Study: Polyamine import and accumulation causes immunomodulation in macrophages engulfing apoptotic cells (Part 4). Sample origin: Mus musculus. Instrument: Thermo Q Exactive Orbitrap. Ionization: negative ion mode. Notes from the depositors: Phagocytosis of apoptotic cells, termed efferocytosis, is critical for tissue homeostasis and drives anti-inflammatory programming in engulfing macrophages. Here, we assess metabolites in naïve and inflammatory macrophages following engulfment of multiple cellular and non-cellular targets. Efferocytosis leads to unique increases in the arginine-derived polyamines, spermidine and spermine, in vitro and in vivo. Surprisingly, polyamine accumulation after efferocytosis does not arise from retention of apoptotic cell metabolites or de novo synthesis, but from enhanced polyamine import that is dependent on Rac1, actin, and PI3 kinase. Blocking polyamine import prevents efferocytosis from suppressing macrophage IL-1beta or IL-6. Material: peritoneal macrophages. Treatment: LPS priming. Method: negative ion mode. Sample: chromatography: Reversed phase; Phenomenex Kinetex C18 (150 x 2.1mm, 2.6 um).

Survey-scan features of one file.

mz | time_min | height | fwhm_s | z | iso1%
147.055 | 0.04 | 5.1e3 | 3 | - | -
96.976 | 0.08 | 2.0e4 | 5 | - | -
186.953 | 0.08 | 5.1e3 | 5 | - | -
152.082 | 0.09 | 7.0e3 | 6 | - | -
224.938 | 0.09 | 5.6e3 | 4 | - | -
109.984 | 0.09 | 5.4e3 | 4 | - | -
144.990 | 0.09 | 5.4e3 | 4 | - | -
157.920 | 0.09 | 5.1e3 | 5 | - | -
154.989 | 0.11 | 6.7e3 | 8 | - | -
92.010 | 0.11 | 6.3e3 | 3 | - | -
83.026 | 0.11 | 1.3e4 | 6 | - | -
117.931 | 0.11 | 4.8e3 | 4 | - | -
240.945 | 0.12 | 7.5e3 | 22 | - | -
173.117 | 0.12 | 6.0e3 | 5 | - | -
66.016 | 0.12 | 4.8e3 | 4 | - | -
221.957 | 0.13 | 6.0e3 | 7 | - | -
189.974 | 0.13 | 5.3e3 | 6 | - | -
213.149 | 0.13 | 4.9e3 | 5 | - | -
200.910 | 0.14 | 5.4e3 | 4 | - | -
112.988 | 0.15 | 8.9e3 | 9 | - | -
134.023 | 0.15 | 6.9e3 | 9 | - | -
173.056 | 0.15 | 6.8e3 | 7 | - | -
97.011 | 0.15 | 5.5e3 | 13 | - | -
205.072 | 0.15 | 4.6e3 | 4 | - | -
154.086 | 0.15 | 6.4e3 | 4 | - | -
198.964 | 0.15 | 6.2e3 | 4 | - | -
136.897 | 0.15 | 5.3e3 | 6 | - | -
184.967 | 0.15 | 5.0e3 | 6 | - | -
154.995 | 0.16 | 6.7e3 | 5 | - | -
176.045 | 0.16 | 6.3e3 | 18 | - | -
178.942 | 0.16 | 6.1e3 | 5 | - | -
177.040 | 0.17 | 6.4e3 | 2 | - | -
186.953 | 0.17 | 5.0e3 | 5 | - | -
184.097 | 0.18 | 6.4e3 | 14 | - | -
135.038 | 0.18 | 5.9e3 | 14 | - | -
146.071 | 0.18 | 5.5e3 | 3 | - | -
96.976 | 0.18 | 2.2e4 | 13 | - | -
223.019 | 0.18 | 6.4e3 | 22 | - | -
111.027 | 0.18 | 6.1e3 | 8 | - | -
133.981 | 0.18 | 6.0e3 | 20 | - | -
190.964 | 0.19 | 6.2e3 | 11 | - | -
149.023 | 0.19 | 5.9e3 | 14 | - | -
213.185 | 0.21 | 6.7e3 | 7 | - | -
147.055 | 0.21 | 5.9e3 | 3 | - | -
94.924 | 0.21 | 5.3e3 | 3 | - | -
106.048 | 0.22 | 6.2e3 | 20 | - | -
103.017 | 0.23 | 1.3e4 | 13 | - | -
136.897 | 0.23 | 6.0e3 | 4 | - | -
154.989 | 0.23 | 6.0e3 | 8 | - | -
126.935 | 0.23 | 5.9e3 | 3 | - | -
198.113 | 0.23 | 4.4e3 | 5 | - | -
224.938 | 0.24 | 7.4e3 | 16 | - | -
137.071 | 0.24 | 7.1e3 | 20 | - | -
186.076 | 0.24 | 6.8e3 | 17 | - | -
284.990 | 0.24 | 6.5e3 | 4 | - | -
155.081 | 0.24 | 5.9e3 | 5 | - | -
131.035 | 0.24 | 5.9e3 | 3 | - | -
239.077 | 0.24 | 5.6e3 | 9 | - | -
178.942 | 0.24 | 5.2e3 | 3 | - | -
155.943 | 0.24 | 4.6e3 | 2 | - | -
150.997 | 0.25 | 6.7e3 | 18 | - | -
136.990 | 0.25 | 5.2e3 | 8 | - | -
155.106 | 0.26 | 6.1e3 | 17 | - | -
96.983 | 0.27 | 6.1e3 | 3 | - | -
248.960 | 0.28 | 6.5e3 | 19 | - | -
158.977 | 0.28 | 6.3e3 | 11 | - | -
174.985 | 0.28 | 5.8e3 | 9 | - | -
94.982 | 0.28 | 5.6e3 | 14 | - | -
154.086 | 0.28 | 5.2e3 | 8 | - | -
152.082 | 0.29 | 6.9e3 | 5 | - | -
170.045 | 0.29 | 6.2e3 | 4 | - | -
200.910 | 0.29 | 6.8e3 | 12 | - | -
220.965 | 0.29 | 5.9e3 | 13 | - | -
198.965 | 0.29 | 5.8e3 | 4 | - | -
177.040 | 0.29 | 5.5e3 | 6 | - | -
160.953 | 0.29 | 4.7e3 | 4 | - | -
138.018 | 0.30 | 1.9e4 | 7 | - | -
221.957 | 0.30 | 7.5e3 | 19 | - | -
270.974 | 0.30 | 7.4e3 | 22 | - | -
173.117 | 0.30 | 6.7e3 | 18 | - | -
177.967 | 0.30 | 6.7e3 | 19 | - | -
109.043 | 0.30 | 6.2e3 | 17 | - | -
140.001 | 0.30 | 6.1e3 | 12 | - | -
123.030 | 0.30 | 6.0e3 | 6 | - | -
238.953 | 0.30 | 5.8e3 | 10 | - | -
134.899 | 0.30 | 5.7e3 | 10 | - | -
213.149 | 0.30 | 5.2e3 | 4 | - | -
189.077 | 0.31 | 5.8e3 | 5 | - | -
145.069 | 0.31 | 5.0e3 | 5 | - | -
156.004 | 0.32 | 4.9e3 | 5 | - | -
126.066 | 0.33 | 4.5e3 | 3 | - | -
213.185 | 0.34 | 6.6e3 | 10 | - | -
184.097 | 0.34 | 5.5e3 | 4 | - | -
96.976 | 0.35 | 1.9e4 | 2 | - | -
144.073 | 0.35 | 6.9e3 | 10 | - | -
109.984 | 0.35 | 6.7e3 | 15 | - | -
83.049 | 0.36 | 4.9e3 | 3 | - | -
103.017 | 0.36 | 1.1e4 | 6 | - | -
123.030 | 0.36 | 5.2e3 | 8 | - | -
176.034 | 0.36 | 4.6e3 | 7 | - | -
92.010 | 0.37 | 5.5e3 | 5 | - | -
111.026 | 0.37 | 5.3e3 | 9 | - | -
129.065 | 0.38 | 4.9e3 | 6 | - | -
190.964 | 0.39 | 7.3e3 | 6 | - | -
112.988 | 0.40 | 9.9e3 | 8 | - | -
189.077 | 0.40 | 5.1e3 | 7 | - | -
136.897 | 0.40 | 4.9e3 | 4 | - | -
112.981 | 0.40 | 1.1e4 | 9 | - | -
123.044 | 0.40 | 5.3e3 | 6 | - | -
178.942 | 0.40 | 4.8e3 | 3 | - | -
96.031 | 0.40 | 4.6e3 | 6 | - | -
142.061 | 0.40 | 4.6e3 | 5 | - | -
157.050 | 0.41 | 1.0e4 | 8 | - | -
197.042 | 0.41 | 5.7e3 | 8 | - | -
133.922 | 0.41 | 5.7e3 | 9 | - | -
146.071 | 0.42 | 4.9e3 | 7 | - | -
194.056 | 0.42 | 4.5e3 | 3 | - | -
160.953 | 0.42 | 4.3e3 | 3 | - | -
103.017 | 0.43 | 9.9e3 | 4 | - | -
284.990 | 0.43 | 7.0e3 | 8 | - | -
149.059 | 0.43 | 5.6e3 | 6 | - | -
191.056 | 0.44 | 5.5e3 | 5 | - | -
178.971 | 0.44 | 4.7e3 | 8 | - | -
118.028 | 0.45 | 5.0e3 | 3 | - | -
142.061 | 0.46 | 4.9e3 | 3 | - | -
145.050 | 0.48 | 1.5e4 | 10 | - | -
117.986 | 0.48 | 7.1e3 | 8 | - | -
124.998 | 0.48 | 5.2e3 | 4 | - | -
360.970 | 0.49 | 2.9e4 | 3 | - | -
373.979 | 0.50 | 3.9e4 | 2 | - | -
99.924 | 0.50 | 2.8e4 | 4 | - | -
365.987 | 0.51 | 8.7e4 | 2 | - | -
172.000 | 0.51 | 6.5e4 | 2 | - | -
464.972 | 0.51 | 5.3e4 | 2 | - | -
118.941 | 0.51 | 2.7e4 | 2 | - | -
173.495 | 0.51 | 1.2e5 | 6 | - | -
512.021 | 0.51 | 9.7e4 | 1 | - | -
328.992 | 0.51 | 3.4e4 | 2 | - | -
694.008 | 0.51 | 3.3e4 | 1 | - | -
299.008 | 0.51 | 2.6e4 | 1 | - | -
86.751 | 0.51 | 2.2e4 | 2 | - | -
426.021 | 0.51 | 1.9e4 | 2 | - | -
100.932 | 0.51 | 1.5e4 | 2 | - | -
503.035 | 0.52 | 1.2e5 | 2 | 2 | 36
302.005 | 0.52 | 1.2e5 | 4 | - | -
354.993 | 0.52 | 9.1e4 | 4 | 1 | 39
341.999 | 0.52 | 8.1e4 | 3 | - | -
468.957 | 0.52 | 6.8e4 | 1 | - | -
290.005 | 0.52 | 5.8e4 | 4 | - | -
504.033 | 0.52 | 5.7e4 | 2 | - | -
304.000 | 0.52 | 5.1e4 | 3 | - | -
260.011 | 0.52 | 4.4e4 | 5 | - | -
329.046 | 0.52 | 2.4e4 | 1 | - | -
210.028 | 0.52 | 2.2e4 | 2 | - | -
218.006 | 0.52 | 2.1e4 | 1 | - | -
362.998 | 0.52 | 1.7e4 | 2 | - | -
466.961 | 0.52 | 1.5e5 | 2 | - | -
441.983 | 0.52 | 6.1e4 | 2 | - | -
240.943 | 0.52 | 4.7e4 | 1 | - | -
792.990 | 0.52 | 4.2e4 | 2 | - | -
794.986 | 0.52 | 4.2e4 | 3 | - | -
318.511 | 0.53 | 1.5e5 | 2 | - | -
258.015 | 0.53 | 1.3e5 | 4 | - | -
564.938 | 0.53 | 1.1e5 | 5 | - | -
552.023 | 0.53 | 9.6e4 | 3 | 2 | 55
539.947 | 0.53 | 6.3e4 | 2 | - | -
338.016 | 0.53 | 5.5e4 | 4 | - | -
254.958 | 0.53 | 5.0e4 | 1 | - | -
176.992 | 0.53 | 4.3e4 | 2 | - | -
566.933 | 0.53 | 3.5e4 | 5 | - | -
561.009 | 0.53 | 3.4e4 | 2 | - | -
797.000 | 0.53 | 3.0e4 | 1 | - | -
263.010 | 0.53 | 2.9e4 | 3 | - | -
361.019 | 0.53 | 2.8e4 | 2 | - | -
292.001 | 0.53 | 2.7e4 | 2 | - | -
775.017 | 0.54 | 1.4e5 | 3 | 1 | 25
872.993 | 0.54 | 5.6e4 | 2 | - | -
681.050 | 0.54 | 3.3e4 | 2 | - | -
450.972 | 0.54 | 3.2e4 | 1 | - | -
153.867 | 0.54 | 1.4e5 | 1 | - | -
156.022 | 0.54 | 1.2e5 | 3 | - | -
98.965 | 0.54 | 1.1e5 | 1 | - | -
155.864 | 0.54 | 7.0e4 | 2 | - | -
494.048 | 0.54 | 6.8e4 | 3 | - | -
196.975 | 0.54 | 5.3e4 | 3 | - | -
183.516 | 0.54 | 4.7e4 | 2 | - | -
244.001 | 0.54 | 4.4e4 | 2 | - | -
150.888 | 0.54 | 3.9e4 | 2 | - | -
257.007 | 0.54 | 3.3e4 | 3 | - | -
876.830 | 0.54 | 3.2e4 | 2 | - | -
952.995 | 0.54 | 2.9e4 | 2 | - | -
546.966 | 0.55 | 1.5e5 | 4 | - | -
855.021 | 0.55 | 1.4e5 | 3 | 1 | 25
284.032 | 0.55 | 1.4e5 | 3 | - | -
168.005 | 0.55 | 1.3e5 | 4 | - | -
644.943 | 0.55 | 1.2e5 | 4 | - | -
678.880 | 0.55 | 1.2e5 | 3 | - | -
329.531 | 0.55 | 1.1e5 | 3 | - | -
543.037 | 0.55 | 1.0e5 | 2 | 2 | 43
430.999 | 0.55 | 7.9e4 | 5 | - | -
